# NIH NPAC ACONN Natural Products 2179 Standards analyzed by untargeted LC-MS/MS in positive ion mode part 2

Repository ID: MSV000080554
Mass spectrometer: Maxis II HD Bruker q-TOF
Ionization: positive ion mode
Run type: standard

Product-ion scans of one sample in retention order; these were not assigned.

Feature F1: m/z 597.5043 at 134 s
s (>30%): 528.497; 529.004 | m (5-30%): 95.012; 136.979; 154.985; 172.994; 192.244; 321.931; 442.484; 444.163; 519.498; 537.503; 545.975; 565.973

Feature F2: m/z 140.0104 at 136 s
s (>30%): 78.997; 88.988; 97.007; 99.004; 106.956; 108.993; 117.022; 124.964 | m (5-30%): 76.964; 80.012; 98.003; 106.004; 118.016; 127.983

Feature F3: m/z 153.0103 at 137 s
s (>30%): 97.008; 101.013 | m (5-30%): 78.997; 104.995; 108.989; 110.021; 118.013; 122.972; 123.008; 124.012; 132.018; 139.000; 141.015; 150.966

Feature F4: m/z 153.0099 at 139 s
s (>30%): 97.007; 141.018 | m (5-30%): 78.997; 79.021; 101.012; 104.995; 108.995; 110.018; 118.017; 122.968; 123.009; 139.002; 141.988; 142.996

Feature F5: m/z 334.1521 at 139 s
s (>30%): 110.055; 134.955; 152.967; 160.950; 163.063; 168.962; 178.948; 187.061; 196.957; 232.119; 298.132; 316.142; 334.155 | m (5-30%): 155.982

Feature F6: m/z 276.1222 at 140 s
s (>30%): 244.096; 276.119 | m (5-30%): 81.071; 110.879; 137.925; 159.120; 198.114; 263.103 | w (<5%): 79.023; 102.949; 135.042; 145.101; 173.131; 246.086

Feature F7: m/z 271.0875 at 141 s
s (>30%): 134.980; 143.087; 145.103; 152.990; 157.013; 211.084; 232.080 | m (5-30%): 97.007; 117.071; 119.086; 141.019; 171.000; 187.074; 202.079

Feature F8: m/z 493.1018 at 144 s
s (>30%): 150.951; 168.964; 208.072; 275.080; 291.072; 321.062; 397.087 | m (5-30%): 135.926; 152.966; 309.077; 328.050; 339.067; 369.099; 370.087

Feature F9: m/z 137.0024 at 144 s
s (>30%): 86.003; 86.993; 95.009; 95.999; 104.014 | m (5-30%): 77.988; 79.022; 87.997; 95.048; 96.025; 102.955; 116.007; 116.996; 125.011

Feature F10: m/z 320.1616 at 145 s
s (>30%): 142.067; 160.077; 169.076; 181.088; 196.113; 214.122; 230.093 | m (5-30%): 84.958; 143.074; 168.073; 170.082; 180.986; 185.071; 285.147

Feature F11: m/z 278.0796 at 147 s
s (>30%): 138.052; 278.079 | m (5-30%): 113.031; 117.072; 121.066; 126.055; 129.070; 134.946; 168.962; 181.079; 236.056; 236.124; 263.094; 269.052

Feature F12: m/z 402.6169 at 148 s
s (>30%): 84.081; 144.101; 158.117 | m (5-30%): 132.043; 170.958; 225.070; 238.086; 260.159; 282.071; 297.134; 298.069; 326.075; 330.070; 340.185

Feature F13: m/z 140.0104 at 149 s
s (>30%): 80.993; 88.991; 97.008; 99.004; 119.016; 124.962 | m (5-30%): 78.997; 80.954; 84.972; 106.954; 109.975; 115.017; 126.968; 127.953

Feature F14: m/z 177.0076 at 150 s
s (>30%): 95.009; 96.005; 104.014; 116.006 | m (5-30%): 86.003; 86.993; 97.002; 105.013; 108.994; 117.002; 117.999; 125.011; 146.008; 147.007

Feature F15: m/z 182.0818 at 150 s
s (>30%): 90.948; 105.047; 116.909; 123.998; 132.923; 134.920; 140.070; 152.932 | m (5-30%): 70.941; 88.911; 88.971; 106.974; 115.978; 126.978

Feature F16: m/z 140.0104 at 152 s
s (>30%): 78.997; 97.008; 99.002 | m (5-30%): 79.021; 80.989; 90.994; 92.989; 94.984; 106.001; 107.947; 108.990; 109.008; 119.013; 124.966

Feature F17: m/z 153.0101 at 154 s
s (>30%): 78.996; 97.007; 101.012; 123.009; 140.981; 141.015 | m (5-30%): 79.021; 88.985; 90.947; 109.011; 110.020; 115.020; 118.016; 132.014

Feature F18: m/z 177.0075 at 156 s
s (>30%): 95.009; 104.015 | m (5-30%): 76.998; 86.003; 86.998; 87.997; 96.006; 105.012; 116.006; 117.004; 117.999; 125.012; 126.009; 146.010

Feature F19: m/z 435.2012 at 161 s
s (>30%): 435.200 | m (5-30%): 86.096; 120.080; 128.113; 195.083; 199.038; 223.079; 240.077; 241.085; 299.076; 317.083; 335.106; 341.071; 359.075

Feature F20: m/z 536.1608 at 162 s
s (>30%): 241.087; 242.091; 269.066 | m (5-30%): 195.081; 198.068; 199.076; 223.075; 224.078; 260.062; 278.070; 297.044; 315.055; 333.065; 334.070

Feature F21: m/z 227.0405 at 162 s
s (>30%): 79.021; 155.039; 167.037; 167.082; 194.070; 195.080; 197.038; 198.072; 223.072 | m (5-30%): 136.078; 142.084; 151.022; 195.045; 209.068

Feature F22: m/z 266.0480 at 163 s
s (>30%): 79.021; 167.037; 195.077; 197.038 | m (5-30%): 95.011; 134.979; 149.025; 152.064; 158.035; 160.956; 196.083; 208.049; 218.036; 223.077

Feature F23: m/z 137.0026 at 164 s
s (>30%): 86.004; 86.993; 95.010; 95.999; 104.015 | m (5-30%): 76.999; 77.989; 87.997; 116.005; 125.012 | w (<5%): 79.017; 87.931; 105.005; 106.994

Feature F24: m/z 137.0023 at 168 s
s (>30%): 86.993; 95.009; 95.999; 104.014 | m (5-30%): 77.988; 86.004; 96.999; 107.003; 107.991; 108.012; 116.006; 117.000; 125.011 | w (<5%): 102.951

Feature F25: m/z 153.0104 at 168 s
s (>30%): 97.007; 101.014; 110.018; 141.017 | m (5-30%): 74.930; 78.995; 79.021; 87.911; 104.995; 108.989; 122.969; 123.008; 133.073; 140.983

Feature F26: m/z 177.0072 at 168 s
s (>30%): 86.003; 95.009; 104.014 | m (5-30%): 76.997; 77.989; 86.997; 96.006; 105.012; 116.005; 117.004; 118.000; 125.011; 126.010; 147.006

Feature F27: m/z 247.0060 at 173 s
s (>30%): 140.995; 143.011; 143.983; 153.895; 159.008; 168.918; 168.992; 171.905; 186.928; 187.002 | m (5-30%): 90.902; 125.002; 125.973; 189.915

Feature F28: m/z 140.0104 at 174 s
s (>30%): 97.007; 99.004 | m (5-30%): 78.993; 80.994; 88.989; 91.911; 95.011; 101.990; 106.953; 119.015; 122.992; 124.967; 125.000; 125.955

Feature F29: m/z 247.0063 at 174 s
s (>30%): 90.904; 125.001; 143.013; 143.982; 153.895; 159.007; 168.917; 171.906; 186.928; 187.000 | m (5-30%): 125.974; 140.995; 168.991; 189.914

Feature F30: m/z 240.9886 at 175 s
s (>30%): 84.961; 102.970; 162.975; 180.986 | m (5-30%): 115.054; 116.971; 134.980; 138.993; 146.930; 176.065; 184.070; 194.088; 195.083; 198.996

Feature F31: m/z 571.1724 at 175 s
s (>30%): 445.083; 460.107; 461.112; 503.123; 521.136; 553.164; 571.176 | m (5-30%): 446.089; 463.090; 464.101; 476.141; 479.128; 522.143; 535.154

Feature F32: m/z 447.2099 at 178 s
s (>30%): 247.087; 351.185; 369.196; 387.205 | m (5-30%): 211.066; 217.076; 225.081; 229.072; 231.089; 269.109; 287.117; 333.178; 370.199; 388.215

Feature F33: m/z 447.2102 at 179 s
s (>30%): 247.086; 351.183; 369.196; 387.205 | m (5-30%): 211.061; 217.074; 229.076; 231.090; 248.090; 287.115; 369.132; 370.198; 388.201 | w (<5%): 219.092

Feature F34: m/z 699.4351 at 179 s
s (>30%): 247.086; 369.196; 387.208; 699.444 | m (5-30%): 229.074; 269.110; 287.118; 333.177; 351.189; 370.198; 388.215 | w (<5%): 248.081; 323.188; 363.291

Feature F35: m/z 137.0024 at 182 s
s (>30%): 86.992; 95.010; 95.999; 104.015 | m (5-30%): 76.997; 77.988; 86.003; 88.001; 97.005; 116.007; 125.012 | w (<5%): 74.971; 102.952; 108.013

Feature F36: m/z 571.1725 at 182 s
s (>30%): 460.105; 461.113; 503.128; 521.137; 553.163; 571.175 | m (5-30%): 445.089; 446.093; 463.091; 464.102; 476.139; 479.128; 522.138; 535.151

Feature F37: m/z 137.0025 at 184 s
s (>30%): 86.993; 95.008; 95.999; 104.012 | m (5-30%): 76.996; 77.986; 86.003; 87.929; 90.934; 104.053; 107.004; 108.016; 116.007 | w (<5%): 85.983

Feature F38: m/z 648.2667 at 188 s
s (>30%): 527.096; 528.102 | m (5-30%): 83.050; 137.135; 185.129; 201.009; 219.018; 237.031; 249.032; 261.030; 279.043; 335.027; 383.053; 435.322

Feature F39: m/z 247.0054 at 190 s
s (>30%): 143.010; 159.007; 168.919; 171.906; 186.928; 187.002 | m (5-30%): 90.903; 99.003; 125.002; 125.973; 140.996; 143.986; 168.991; 189.919

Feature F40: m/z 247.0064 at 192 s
s (>30%): 143.012; 143.985; 153.894; 159.008; 168.918; 171.906; 186.927; 187.002 | m (5-30%): 90.905; 125.002; 125.970; 141.003; 168.991; 189.918

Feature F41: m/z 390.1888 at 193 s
s (>30%): 98.057; 121.067; 138.055; 190.959; 240.111; 266.065; 274.128; 304.080; 321.082; 321.153; 331.655; 340.660; 382.163; 390.194

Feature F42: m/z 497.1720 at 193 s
s (>30%): 419.139; 461.151; 479.161 | m (5-30%): 194.084; 223.087; 390.138; 391.144; 401.132; 402.135; 420.145; 437.150; 443.140; 462.156; 480.169

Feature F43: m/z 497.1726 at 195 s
s (>30%): 194.082; 419.138; 443.135; 461.150 | m (5-30%): 223.091; 240.079; 362.146; 389.127; 401.128; 402.131; 420.151; 437.152; 462.150; 479.166

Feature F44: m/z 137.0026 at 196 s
s (>30%): 86.992; 95.008; 95.998; 104.014 | m (5-30%): 74.975; 76.997; 77.988; 86.002; 87.930; 97.002; 99.005; 107.002; 116.008; 125.010

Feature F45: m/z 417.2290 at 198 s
s (>30%): 417.229 | m (5-30%): 91.054; 133.104; 137.096; 145.101; 147.122; 156.093; 187.114; 201.134; 299.205; 353.207; 371.220; 381.212; 399.220

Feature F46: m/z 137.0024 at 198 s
s (>30%): 77.988; 86.004; 86.993; 95.010; 96.000; 104.013; 125.011 | m (5-30%): 76.998; 87.994; 101.974; 106.999; 108.010; 115.993; 120.966

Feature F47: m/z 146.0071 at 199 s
s (>30%): 86.992; 95.009 | m (5-30%): 72.937; 76.919; 77.987; 90.944; 95.999; 104.016; 107.930; 108.003; 108.954; 116.009; 125.010 | w (<5%): 120.937

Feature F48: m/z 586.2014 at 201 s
s (>30%): 490.179; 490.676; 499.185; 499.686; 508.189; 508.691 | m (5-30%): 175.110; 193.121; 203.106; 312.093; 500.183; 500.694; 509.197; 527.164

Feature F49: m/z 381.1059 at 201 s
s (>30%): 303.090; 312.097 | m (5-30%): 79.019; 134.978; 152.988; 160.091; 241.074; 244.070; 250.088; 264.085; 265.071; 294.084; 321.100; 342.102

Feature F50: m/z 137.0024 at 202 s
s (>30%): 77.989; 86.993; 95.009; 95.999; 104.016 | m (5-30%): 77.970; 86.002; 95.102; 109.989; 116.007; 118.000; 118.951; 125.013 | w (<5%): 77.955

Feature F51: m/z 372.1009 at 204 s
s (>30%): 79.020; 134.979; 243.074; 251.087; 259.092; 264.083; 273.080; 280.089; 287.081; 289.093; 294.084; 312.097; 342.097 | m (5-30%): 137.096

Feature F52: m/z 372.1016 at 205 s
s (>30%): 79.021; 134.979; 215.050; 250.966; 289.093; 303.089; 312.099; 342.098 | m (5-30%): 170.112; 178.051; 187.109; 273.081; 280.090; 298.104

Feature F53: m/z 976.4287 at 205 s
s (>30%): 397.204; 471.205; 472.207; 489.215 | m (5-30%): 215.105; 279.137; 321.151; 323.166; 425.203; 435.186; 453.191; 488.228; 490.219; 493.195

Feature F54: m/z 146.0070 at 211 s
s (>30%): 71.930; 72.937; 85.928; 86.991; 88.965; 90.947; 95.012; 96.000; 96.998; 104.016; 109.958; 116.911; 116.998; 125.007

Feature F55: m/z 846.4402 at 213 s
s (>30%): 119.086; 129.052; 135.078; 415.212 | m (5-30%): 111.045; 154.985; 175.117; 199.013; 281.139; 319.097; 388.150; 407.121; 498.141; 521.790

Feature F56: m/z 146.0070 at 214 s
s (>30%): 95.011; 96.000 | m (5-30%): 72.938; 76.997; 77.986; 86.987; 87.998; 97.993; 102.954; 104.014; 116.981; 118.933; 124.989; 134.952

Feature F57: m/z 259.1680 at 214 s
s (>30%): 128.063; 129.073; 217.087; 259.169 | m (5-30%): 91.057; 101.949; 155.062; 155.982; 157.051; 157.070; 175.077; 180.906; 182.946; 199.076

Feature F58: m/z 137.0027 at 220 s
s (>30%): 77.987; 86.003; 86.993; 95.007; 95.999; 104.015 | m (5-30%): 76.998; 78.996; 90.001; 97.005; 99.005; 105.016; 116.007 | w (<5%): 77.966

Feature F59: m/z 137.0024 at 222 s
s (>30%): 77.987; 86.004; 86.992; 95.010; 95.998; 104.014 | m (5-30%): 76.997; 78.014; 87.928; 87.977; 95.978; 97.001; 106.992; 116.005

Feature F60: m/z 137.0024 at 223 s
s (>30%): 86.003; 86.992; 95.009; 95.999; 104.015 | m (5-30%): 73.037; 77.986; 78.992; 96.997; 125.010 | w (<5%): 76.998; 87.017; 90.001; 95.975

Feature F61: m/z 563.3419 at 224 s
s (>30%): 233.155; 467.316 | m (5-30%): 79.021; 107.087; 119.085; 121.103; 135.115; 173.097; 177.125; 187.153; 285.188; 431.304; 449.314; 468.317

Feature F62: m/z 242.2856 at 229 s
s (>30%): 184.985 | m (5-30%): 84.957; 118.011; 134.987; 154.947; 157.993; 176.991; 181.987; 198.998; 199.951; 200.169; 224.083

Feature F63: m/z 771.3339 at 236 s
s (>30%): 309.110; 327.122; 397.164 | m (5-30%): 199.076; 217.085; 310.113; 328.124; 398.166; 415.176 | w (<5%): 157.064; 287.130

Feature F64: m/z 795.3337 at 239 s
s (>30%): 309.110; 327.122; 409.163 | m (5-30%): 123.042; 217.087; 310.114; 328.125; 410.167; 427.174 | w (<5%): 157.066; 199.076; 428.175

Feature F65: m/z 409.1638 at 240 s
s (>30%): 199.075; 217.085; 309.109; 327.117 | m (5-30%): 157.066; 168.985; 175.076; 186.783; 200.082; 218.088; 233.072; 243.176; 309.065; 310.111

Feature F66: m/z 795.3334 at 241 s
s (>30%): 309.110; 327.121; 409.163 | m (5-30%): 123.042; 217.085; 310.116; 328.122; 410.166; 427.174 | w (<5%): 157.064; 199.077; 428.180

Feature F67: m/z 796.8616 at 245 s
s (>30%): 217.090; 309.111; 327.124; 409.168; 411.178 | m (5-30%): 125.059; 199.076; 200.081; 218.099; 337.286; 405.241; 410.181; 412.183; 429.187

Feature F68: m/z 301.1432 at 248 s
s (>30%): 128.064; 129.069; 155.060; 157.064 | m (5-30%): 115.055; 145.090; 147.076; 175.078; 178.057; 178.945; 199.078; 217.087; 284.098; 301.142

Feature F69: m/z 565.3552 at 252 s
s (>30%): 79.020; 229.195; 247.208 | m (5-30%): 119.084; 121.101; 161.132; 175.149; 187.150; 230.196; 241.196; 255.210; 423.327; 441.341; 442.343

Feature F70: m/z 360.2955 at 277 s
s (>30%): 79.020; 247.244; 282.267; 290.893; 300.877 | m (5-30%): 80.024; 154.945; 155.954; 165.167; 176.992; 211.872; 265.247; 272.886; 283.280

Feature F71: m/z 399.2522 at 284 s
s (>30%): 399.252 | m (5-30%): 119.087 | w (<5%): 91.055; 93.069; 95.086; 107.085; 133.106; 138.136; 153.997; 171.032; 243.216; 298.873; 299.145; 352.909

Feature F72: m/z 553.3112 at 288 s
s (>30%): 251.047; 307.110; 363.172; 419.236; 475.298 | m (5-30%): 79.021; 225.045; 252.050; 308.112; 364.177; 420.240; 476.303 | w (<5%): 91.055; 175.017

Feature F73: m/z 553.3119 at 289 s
s (>30%): 251.047; 307.108; 363.174; 419.235; 475.301 | m (5-30%): 79.020; 147.120; 175.017; 252.052; 299.061; 308.115; 364.179; 420.243 | w (<5%): 476.285

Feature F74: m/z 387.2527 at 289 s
s (>30%): 387.252 | m (5-30%): 99.043; 199.138; 247.117; 269.241; 325.223 | w (<5%): 104.950; 183.113; 186.151; 243.132; 273.171

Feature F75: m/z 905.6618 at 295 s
s (>30%): 435.326; 453.340; 454.342 | m (5-30%): 109.099; 123.118; 125.097; 159.113; 183.041; 200.157; 201.164; 202.170; 213.163; 219.178; 221.153

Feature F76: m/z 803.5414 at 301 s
s (>30%): 399.252; 427.283 | m (5-30%): 339.234; 400.258; 428.288 | w (<5%): 111.044; 340.245; 426.274; 429.288

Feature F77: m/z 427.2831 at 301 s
s (>30%): 427.283 | m (5-30%): 79.054; 339.231 | w (<5%): 121.100; 141.075; 154.081; 191.172; 270.844; 275.162; 286.259; 288.854; 291.314; 315.121; 364.209

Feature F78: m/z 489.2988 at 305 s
s (>30%): 489.300 | m (5-30%): 173.059; 339.228 | w (<5%): 80.026; 105.073; 147.119; 174.061; 191.039; 214.825; 225.006; 336.822; 340.219; 378.867; 415.273

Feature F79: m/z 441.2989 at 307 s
s (>30%): 441.300 | m (5-30%): 149.095; 339.230 | w (<5%): 93.069; 95.086; 109.100; 121.101; 123.117; 135.082; 135.116; 189.171; 235.169; 287.239; 423.364

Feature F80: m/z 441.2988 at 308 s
s (>30%): 441.299 | m (5-30%): 339.233 | w (<5%): 107.087; 109.101; 135.117; 149.097; 149.136; 159.119; 163.113; 189.162; 205.195; 235.170; 340.232; 423.359

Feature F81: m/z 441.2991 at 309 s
s (>30%): 441.300 | m (5-30%): 161.134; 177.169; 399.266 | w (<5%): 97.102; 109.101; 123.117; 150.143; 187.073; 190.123; 205.126; 211.083; 233.116; 343.315

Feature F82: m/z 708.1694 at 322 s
s (>30%): 708.174 | w (<5%): 133.095; 164.087; 169.052; 226.038; 313.234; 356.072; 357.068; 358.066; 439.201; 690.236; 692.504; 696.140; 696.507

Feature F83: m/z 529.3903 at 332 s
s (>30%): 183.081; 219.102 | m (5-30%): 131.085; 144.058; 153.071; 155.086; 157.064; 159.081; 165.070; 168.057; 169.080; 184.086; 201.091; 220.108

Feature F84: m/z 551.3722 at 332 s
s (>30%): 551.373 | m (5-30%): 296.264 | w (<5%): 156.143; 169.093; 183.010; 247.936; 254.963; 266.200; 284.294; 298.348; 346.802; 383.178; 537.005; 542.038

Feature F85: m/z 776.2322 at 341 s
s (>30%): 91.057; 223.065; 225.044; 285.010; 299.063; 355.070; 359.030; 371.103 | m (5-30%): 73.045; 149.045; 167.056; 356.071; 429.090; 445.122

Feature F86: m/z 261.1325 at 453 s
s (>30%): 261.132 | m (5-30%): 91.056; 258.814 | w (<5%): 92.943; 116.977; 124.939; 128.065; 147.080; 159.073; 159.139; 161.097; 166.961; 176.003; 233.901

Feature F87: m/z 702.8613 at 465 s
s (>30%): 90.977; 158.965; 226.952; 362.929 | m (5-30%): 294.940; 430.914 | w (<5%): 162.995; 298.972; 363.940; 498.904

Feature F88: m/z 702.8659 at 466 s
s (>30%): 90.977; 158.965; 226.952; 362.928 | m (5-30%): 294.939; 430.916 | w (<5%): 227.954; 228.955; 363.935; 498.903

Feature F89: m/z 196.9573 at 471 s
s (>30%): 134.957; 152.967 | m (5-30%): 87.937; 95.948; 96.952; 101.951; 104.953; 114.941; 119.934; 134.916; 150.964; 168.966; 173.949; 185.005

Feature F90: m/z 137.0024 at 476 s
s (>30%): 77.988; 86.002; 86.992; 95.010; 95.998; 104.014 | m (5-30%): 76.997; 87.998; 116.007; 120.965; 125.012 | w (<5%): 97.002; 102.954; 116.995

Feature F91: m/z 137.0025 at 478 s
s (>30%): 86.992; 95.009; 95.999; 104.014 | m (5-30%): 76.999; 77.989; 86.003; 87.998; 96.999; 107.001; 108.011; 116.006; 125.011 | w (<5%): 118.995
